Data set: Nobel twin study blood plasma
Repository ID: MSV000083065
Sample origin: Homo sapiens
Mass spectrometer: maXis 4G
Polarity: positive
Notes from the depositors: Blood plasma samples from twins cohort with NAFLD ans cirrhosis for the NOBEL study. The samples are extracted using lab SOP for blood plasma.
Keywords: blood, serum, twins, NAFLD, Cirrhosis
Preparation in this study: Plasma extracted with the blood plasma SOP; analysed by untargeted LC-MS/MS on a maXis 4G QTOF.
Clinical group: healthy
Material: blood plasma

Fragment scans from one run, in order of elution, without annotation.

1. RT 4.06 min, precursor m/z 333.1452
* (136.0746 44.9%)
* (148.0739 34.0%)
* (174.0901 58.5%)
* (184.0715 29.4%)
* (190.0890 33.2%)
* (231.1148 47.2%)
* (233.1371 22.6%)
* (241.1041 30.9%)
* (255.1167 30.2%)
* (333.1450 100.0%)

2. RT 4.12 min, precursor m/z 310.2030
* (85.0269 26.8%)
* (91.0520 14.0%)
* (149.0985 17.1%)
* (157.0489 19.9%)
* (251.1336 22.2%)
* (256.8335 11.0%)
* (265.0086 11.7%)
* (294.9723 13.5%)
* (308.1778 23.0%)
* (310.1984 100.0%)

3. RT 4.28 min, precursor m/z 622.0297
* (210.9290 2.9%)
* (227.9292 6.7%)
* (228.9097 4.4%)
* (250.9108 3.6%)
* (290.9274 4.2%)
* (393.9763 5.6%)
* (413.9728 3.0%)
* (477.9836 4.9%)
* (540.0043 12.2%)
* (622.0306 100.0%)

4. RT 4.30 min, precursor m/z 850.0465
* (229.9256 6.9%)
* (237.9471 6.5%)
* (248.9198 8.4%)
* (299.9303 6.3%)
* (319.9348 6.0%)
* (807.9985 100.0%)
* (809.0035 21.9%)
* (810.0247 6.0%)
* (840.1667 6.5%)
* (850.0514 21.4%)

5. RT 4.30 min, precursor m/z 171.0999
* (80.9948 13.5%)
* (83.0867 14.5%)
* (84.9618 11.4%)
* (113.9488 19.7%)
* (115.0380 15.9%)
* (128.9851 24.2%)
* (146.9951 11.4%)
* (154.9834 15.6%)
* (168.0102 15.9%)
* (171.0992 100.0%)

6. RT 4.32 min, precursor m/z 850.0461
* (245.9344 7.2%)
* (351.7699 8.0%)
* (383.2100 7.5%)
* (467.1110 7.0%)
* (502.7818 8.5%)
* (599.2854 8.0%)
* (750.6392 8.2%)
* (807.9982 100.0%)
* (808.9998 22.9%)
* (850.0407 11.2%)

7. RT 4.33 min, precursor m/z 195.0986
* (89.0610 31.2%)
* (123.0820 22.0%)
* (123.1189 24.1%)
* (124.9985 37.6%)
* (135.0461 100.0%)
* (138.0623 22.0%)
* (140.9484 20.6%)
* (167.1429 24.8%)
* (170.9455 17.7%)
* (177.0325 22.0%)

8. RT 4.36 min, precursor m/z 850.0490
* (203.9578 7.9%)
* (238.9658 6.8%)
* (245.9372 9.7%)
* (319.9321 10.4%)
* (402.9987 7.6%)
* (495.0038 6.6%)
* (728.0331 9.8%)
* (808.0067 100.0%)
* (809.0032 11.7%)
* (850.0389 10.2%)

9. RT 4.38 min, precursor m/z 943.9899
* (80.9512 12.5%)
* (83.0239 14.6%)
* (354.8471 14.0%)
* (442.9669 11.0%)
* (517.9677 13.7%)
* (673.1068 10.7%)
* (689.9712 11.3%)
* (728.5046 11.3%)
* (840.0456 12.5%)
* (943.9938 100.0%)

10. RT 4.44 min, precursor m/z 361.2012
* (163.1104 44.9%)
* (165.8879 16.3%)
* (213.0470 16.3%)
* (215.1006 16.3%)
* (231.1440 14.5%)
* (253.0119 16.7%)
* (306.3814 19.6%)
* (328.0167 18.8%)
* (343.9000 17.0%)
* (361.2061 100.0%)

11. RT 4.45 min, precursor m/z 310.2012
* (85.0268 27.2%)
* (111.0830 19.9%)
* (145.1008 21.1%)
* (212.0122 25.6%)
* (243.1584 27.2%)
* (244.0197 30.1%)
* (251.1177 24.4%)
* (253.1441 25.6%)
* (265.7182 24.4%)
* (310.2043 100.0%)

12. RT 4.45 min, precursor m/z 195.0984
* (97.1024 15.3%)
* (134.0571 16.6%)
* (135.0437 100.0%)
* (138.0710 16.2%)
* (143.0120 14.0%)
* (146.9983 14.9%)
* (151.9407 13.6%)
* (166.9818 16.2%)
* (174.0966 13.6%)
* (176.0579 14.0%)

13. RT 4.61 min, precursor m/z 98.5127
* (78.0010 15.8%)
* (87.0038 100.0%)
* (90.0097 12.3%)
* (96.0105 42.1%)

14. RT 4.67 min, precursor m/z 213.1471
* (111.0774 13.5%)
* (131.9311 18.5%)
* (143.9971 40.7%)
* (148.9960 14.8%)
* (150.0236 16.8%)
* (162.0117 15.1%)
* (165.0038 13.1%)
* (177.1617 12.8%)
* (201.0416 13.5%)
* (213.1495 100.0%)

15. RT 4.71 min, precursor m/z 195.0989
* (98.9871 77.5%)
* (135.0436 92.5%)
* (151.0125 95.0%)
* (151.0540 77.5%)
* (154.0720 100.0%)
* (155.0031 82.5%)
* (159.0724 77.5%)
* (170.9355 82.5%)
* (172.9820 97.5%)
* (177.0133 77.5%)

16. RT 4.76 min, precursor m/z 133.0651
* (79.0553 18.9%)
* (86.0963 13.9%)
* (103.0557 11.2%)
* (103.9953 18.2%)
* (105.0706 14.2%)
* (106.0711 16.9%)
* (113.9847 12.5%)
* (114.0552 14.5%)
* (115.9608 12.8%)
* (133.0638 100.0%)

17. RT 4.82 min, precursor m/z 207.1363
* (143.9945 23.9%)
* (153.0066 9.0%)
* (163.2036 9.0%)
* (164.1202 7.6%)
* (165.0878 8.7%)
* (172.0115 14.1%)
* (175.1087 9.9%)
* (180.0091 9.9%)
* (203.0695 12.7%)
* (207.1371 100.0%)

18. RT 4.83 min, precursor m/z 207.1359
* (109.0685 10.0%)
* (125.9891 14.5%)
* (128.0930 7.0%)
* (132.0515 8.1%)
* (137.9924 6.8%)
* (163.1225 10.0%)
* (164.1228 7.9%)
* (184.9771 6.6%)
* (194.1057 8.1%)
* (207.1354 100.0%)

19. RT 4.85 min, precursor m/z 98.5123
* (76.0173 6.7%)
* (78.9981 6.9%)
* (87.0048 100.0%)
* (96.0081 15.0%)
* (97.0095 7.9%)

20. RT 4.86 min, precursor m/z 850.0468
* (228.9090 9.3%)
* (328.0026 6.0%)
* (451.9649 11.5%)
* (512.7961 6.0%)
* (563.9763 10.0%)
* (675.9914 9.5%)
* (807.9998 100.0%)
* (809.0140 16.6%)
* (809.9945 9.5%)
* (850.0538 10.1%)

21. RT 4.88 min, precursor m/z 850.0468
* (206.9574 8.7%)
* (209.0723 9.1%)
* (319.9448 12.9%)
* (406.2757 8.8%)
* (471.9622 9.6%)
* (495.9962 9.8%)
* (543.9627 12.1%)
* (675.9799 10.1%)
* (808.0044 100.0%)
* (808.9968 17.5%)

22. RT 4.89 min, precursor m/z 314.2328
* (85.0297 100.0%)
* (87.0449 76.4%)
* (123.0427 89.1%)
* (126.0394 78.2%)
* (136.0779 96.4%)
* (162.8565 81.8%)
* (198.0284 78.2%)
* (253.1478 70.9%)
* (254.0794 80.0%)
* (290.9294 70.9%)

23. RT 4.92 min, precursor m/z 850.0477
* (227.9227 13.1%)
* (245.9339 11.3%)
* (246.9182 8.9%)
* (258.8913 8.9%)
* (319.9287 12.0%)
* (340.9953 8.9%)
* (370.0751 9.1%)
* (675.9904 14.6%)
* (807.9943 100.0%)
* (809.0004 31.7%)

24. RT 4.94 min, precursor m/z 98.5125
* (78.5205 13.1%)
* (82.9991 25.7%)
* (87.0043 100.0%)
* (87.5252 10.7%)
* (96.0101 24.3%)
* (96.1780 3.8%)
* (96.5323 7.6%)
* (98.5126 9.3%)

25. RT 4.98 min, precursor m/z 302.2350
* (85.0266 19.3%)
* (133.0861 14.6%)
* (141.1295 24.3%)
* (193.0236 18.8%)
* (215.8868 15.1%)
* (224.0524 15.1%)
* (225.1287 19.7%)
* (249.9725 19.7%)
* (285.1748 20.9%)
* (302.2308 100.0%)

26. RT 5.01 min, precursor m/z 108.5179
* (78.0007 31.8%)
* (86.0077 25.2%)
* (87.0049 100.0%)
* (88.0062 16.8%)
* (91.9043 10.3%)
* (94.0279 14.5%)
* (96.0102 99.5%)
* (98.0197 18.2%)
* (99.0118 18.2%)

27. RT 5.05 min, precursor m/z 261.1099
* (157.9894 12.4%)
* (163.1109 10.7%)
* (180.0018 20.6%)
* (186.8272 10.7%)
* (205.0182 13.1%)
* (211.0840 13.7%)
* (214.2184 21.3%)
* (217.0175 10.7%)
* (259.0583 11.3%)
* (261.1129 100.0%)

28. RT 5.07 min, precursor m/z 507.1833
* (147.1175 18.3%)
* (158.0322 18.8%)
* (190.9555 31.9%)
* (228.9116 18.3%)
* (232.9768 17.0%)
* (432.1075 19.2%)
* (443.1360 100.0%)
* (444.1551 30.1%)
* (464.1177 31.9%)
* (484.1683 28.4%)

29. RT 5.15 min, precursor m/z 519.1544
* (181.0544 19.4%)
* (235.0667 58.1%)
* (253.0764 89.7%)
* (271.0854 100.0%)
* (315.0798 57.3%)
* (431.1748 22.8%)
* (475.1668 31.2%)
* (498.4936 20.6%)
* (507.5024 22.6%)
* (519.1555 73.0%)

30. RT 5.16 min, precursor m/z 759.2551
* (235.0636 49.6%)
* (253.0748 82.2%)
* (271.0860 100.0%)
* (315.0768 44.3%)
* (431.1771 22.2%)
* (475.1598 12.4%)
* (519.1531 84.1%)
* (520.1613 38.0%)
* (537.1707 50.5%)
* (538.1639 21.5%)

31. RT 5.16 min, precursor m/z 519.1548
* (235.0679 44.6%)
* (236.0635 22.3%)
* (253.0773 35.2%)
* (271.0837 100.0%)
* (315.0762 19.4%)
* (431.1847 21.1%)
* (475.1666 27.0%)
* (476.1741 29.6%)
* (507.5041 42.2%)
* (517.2148 22.0%)

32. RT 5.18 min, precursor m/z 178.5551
* (79.0534 61.9%)
* (95.0850 49.2%)
* (112.1097 68.3%)
* (117.0396 76.2%)
* (128.0338 66.7%)
* (139.0395 100.0%)
* (145.0532 84.1%)
* (152.0426 60.3%)
* (154.0566 65.1%)
* (155.9360 69.8%)

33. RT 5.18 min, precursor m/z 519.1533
* (80.9487 21.3%)
* (161.0285 16.8%)
* (188.0676 16.8%)
* (234.0823 22.5%)
* (237.9514 17.6%)
* (253.0664 21.7%)
* (460.4936 20.1%)
* (482.4918 18.8%)
* (498.4927 38.9%)
* (507.4957 100.0%)

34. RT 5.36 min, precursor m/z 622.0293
* (227.9343 6.6%)
* (246.9184 6.2%)
* (290.9330 4.4%)
* (349.8581 4.8%)
* (413.9803 6.3%)
* (457.9912 4.3%)
* (475.9944 8.5%)
* (540.0054 14.3%)
* (558.0180 6.4%)
* (622.0278 100.0%)

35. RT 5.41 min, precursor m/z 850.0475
* (192.0753 12.1%)
* (245.9380 17.0%)
* (299.9261 14.2%)
* (346.0988 14.4%)
* (353.2369 13.5%)
* (472.9571 12.3%)
* (675.9789 16.3%)
* (807.9998 100.0%)
* (809.0008 36.7%)
* (850.0463 35.8%)

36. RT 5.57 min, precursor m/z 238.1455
* (84.9613 6.2%)
* (104.9653 7.0%)
* (121.0996 6.6%)
* (148.0743 9.9%)
* (178.1212 92.1%)
* (179.1273 22.7%)
* (181.0866 5.9%)
* (185.0162 6.1%)
* (191.1818 5.8%)
* (238.1443 100.0%)

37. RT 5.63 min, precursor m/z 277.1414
* (118.0026 9.3%)
* (129.9702 9.6%)
* (173.0519 21.5%)
* (180.9565 11.3%)
* (201.0428 15.5%)
* (219.0593 13.8%)
* (234.9504 11.0%)
* (237.0786 9.3%)
* (274.0783 9.6%)
* (277.1448 100.0%)

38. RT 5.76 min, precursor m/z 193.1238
* (106.9837 30.8%)
* (110.9102 28.6%)
* (123.9689 25.6%)
* (132.8914 29.3%)
* (134.9616 19.5%)
* (135.0419 100.0%)
* (138.0605 27.1%)
* (152.9350 22.6%)
* (174.9472 30.1%)
* (193.1229 71.4%)

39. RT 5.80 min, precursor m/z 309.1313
* (127.8514 14.6%)
* (133.0705 14.6%)
* (183.0732 14.2%)
* (209.1566 14.2%)
* (213.9948 18.4%)
* (217.0373 16.3%)
* (229.0677 19.3%)
* (237.1020 14.6%)
* (280.0672 15.9%)
* (309.1313 100.0%)

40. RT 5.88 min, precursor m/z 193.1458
* (80.9916 15.5%)
* (83.0716 100.0%)
* (117.9364 13.9%)
* (118.0431 13.1%)
* (122.0202 15.5%)
* (135.0418 65.1%)
* (149.0998 13.5%)
* (162.0975 15.9%)
* (168.9537 15.5%)
* (179.0529 13.9%)

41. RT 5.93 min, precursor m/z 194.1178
* (91.9622 10.5%)
* (111.9929 16.9%)
* (116.0020 14.2%)
* (124.8928 10.1%)
* (135.0456 42.3%)
* (148.9487 14.2%)
* (160.0114 10.9%)
* (170.9647 13.9%)
* (180.0764 17.2%)
* (194.1207 100.0%)

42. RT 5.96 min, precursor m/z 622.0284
* (166.0623 5.2%)
* (225.9332 5.2%)
* (229.9203 4.8%)
* (248.9221 4.2%)
* (393.9708 7.3%)
* (514.8302 3.7%)
* (540.0098 11.9%)
* (558.0231 4.0%)
* (620.3839 4.7%)
* (622.0322 100.0%)

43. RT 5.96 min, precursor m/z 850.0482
* (245.9318 11.1%)
* (246.9192 11.6%)
* (575.1821 9.5%)
* (675.9771 15.2%)
* (807.9019 8.3%)
* (807.9995 100.0%)
* (808.9971 20.9%)
* (829.8113 9.3%)
* (847.8431 9.1%)
* (850.0590 13.2%)

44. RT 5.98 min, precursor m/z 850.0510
* (104.1095 12.9%)
* (203.0957 10.3%)
* (228.9132 7.9%)
* (368.0995 7.6%)
* (392.7252 8.0%)
* (553.8467 9.1%)
* (772.2066 8.0%)
* (808.0097 100.0%)
* (808.9999 27.9%)
* (843.2905 10.1%)

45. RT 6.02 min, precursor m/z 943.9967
* (84.0807 23.2%)
* (86.0976 17.9%)
* (173.1290 21.3%)
* (204.0848 28.5%)
* (210.1677 20.5%)
* (437.1924 20.2%)
* (679.7720 18.6%)
* (829.7339 19.0%)
* (915.7929 25.9%)
* (943.9882 100.0%)

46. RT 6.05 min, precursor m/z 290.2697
* (79.0553 13.1%)
* (86.0599 11.9%)
* (118.0874 24.5%)
* (122.0690 11.9%)
* (128.9338 11.3%)
* (131.0476 13.7%)
* (242.2519 61.5%)
* (251.0784 11.6%)
* (258.0837 11.6%)
* (290.2666 100.0%)

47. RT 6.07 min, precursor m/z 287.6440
* (86.0954 30.7%)
* (104.1052 100.0%)
* (124.9988 27.8%)
* (162.9502 49.4%)
* (180.9653 24.5%)
* (184.0721 64.3%)
* (185.0786 25.7%)
* (240.0992 55.6%)
* (242.2485 31.9%)
* (279.1474 42.7%)

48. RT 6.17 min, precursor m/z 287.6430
* (93.0676 55.6%)
* (104.1076 83.0%)
* (112.9908 41.2%)
* (136.9369 39.2%)
* (180.9534 38.6%)
* (184.0731 100.0%)
* (256.0040 48.4%)
* (265.1120 32.0%)
* (279.1410 54.9%)
* (286.1335 28.1%)

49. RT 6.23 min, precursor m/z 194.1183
* (116.9966 12.8%)
* (118.0362 7.9%)
* (134.0951 8.7%)
* (134.8837 12.5%)
* (135.0468 15.2%)
* (137.9938 8.7%)
* (152.9975 10.3%)
* (160.9495 8.7%)
* (179.1019 7.7%)
* (194.1197 100.0%)

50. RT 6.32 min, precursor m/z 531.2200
* (86.0956 6.8%)
* (104.1091 9.9%)
* (184.0730 41.1%)
* (217.1225 4.9%)
* (309.1815 6.5%)
* (355.1912 25.7%)
* (356.1895 7.2%)
* (485.2190 5.2%)
* (498.4919 5.0%)
* (531.2188 100.0%)

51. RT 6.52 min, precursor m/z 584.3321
* (86.0967 14.5%)
* (104.1062 71.2%)
* (124.9980 17.1%)
* (184.0734 100.0%)
* (523.2447 32.6%)
* (566.3250 43.0%)
* (567.3317 15.1%)
* (568.3406 44.1%)
* (582.3165 72.7%)
* (584.3292 17.8%)

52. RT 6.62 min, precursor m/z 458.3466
* (85.0295 24.3%)
* (123.1191 8.8%)
* (162.8444 8.5%)
* (185.1333 8.3%)
* (210.8863 7.8%)
* (239.1756 9.5%)
* (247.0942 8.3%)
* (315.2489 21.9%)
* (418.3864 11.9%)
* (458.3440 100.0%)

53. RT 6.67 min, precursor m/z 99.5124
* (78.9995 14.1%)
* (88.0054 59.9%)
* (88.0214 16.4%)
* (96.0093 47.7%)
* (97.0089 100.0%)
* (98.0079 13.4%)

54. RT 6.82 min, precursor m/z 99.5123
* (87.0630 17.0%)
* (88.0040 42.1%)
* (96.0093 50.2%)
* (97.0094 100.0%)
* (98.0020 43.3%)

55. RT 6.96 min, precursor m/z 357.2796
* (95.0855 74.7%)
* (105.0707 70.9%)
* (199.0461 62.0%)
* (211.1557 62.0%)
* (217.2035 62.0%)
* (257.2214 74.7%)
* (278.1972 75.9%)
* (320.2101 100.0%)
* (337.2311 65.8%)
* (339.2710 92.4%)

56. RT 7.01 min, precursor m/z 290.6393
* (84.9648 30.8%)
* (86.0943 54.5%)
* (120.0580 32.1%)
* (125.0029 59.6%)
* (181.0312 35.3%)
* (184.0697 44.2%)
* (225.9027 28.2%)
* (226.0077 28.2%)
* (240.1025 100.0%)
* (266.9440 28.2%)

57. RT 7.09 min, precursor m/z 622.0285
* (227.9255 9.1%)
* (245.9361 10.8%)
* (269.9395 7.5%)
* (289.9428 7.0%)
* (290.9241 7.9%)
* (351.9641 5.6%)
* (371.9678 7.5%)
* (540.0183 15.1%)
* (558.0104 9.8%)
* (622.0286 100.0%)

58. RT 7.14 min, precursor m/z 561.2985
* (79.0551 6.2%)
* (86.0954 12.2%)
* (104.1074 100.0%)
* (146.9821 13.0%)
* (184.0683 7.2%)
* (341.1830 6.5%)
* (505.2337 87.2%)
* (506.2368 17.9%)
* (524.3147 10.6%)
* (561.2961 46.7%)

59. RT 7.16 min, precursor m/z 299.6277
* (109.0592 31.1%)
* (115.0535 28.2%)
* (173.1530 25.4%)
* (184.0749 100.0%)
* (207.0278 20.6%)
* (247.0602 20.6%)
* (247.1176 44.4%)
* (265.1339 46.8%)
* (269.3097 20.6%)
* (282.2762 19.8%)

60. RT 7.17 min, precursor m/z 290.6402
* (93.0704 53.9%)
* (104.1066 80.0%)
* (162.9462 46.1%)
* (184.0762 93.1%)
* (197.0136 46.1%)
* (211.0932 100.0%)
* (249.1804 43.5%)
* (269.1436 41.7%)
* (282.1365 58.3%)
* (284.1292 52.2%)
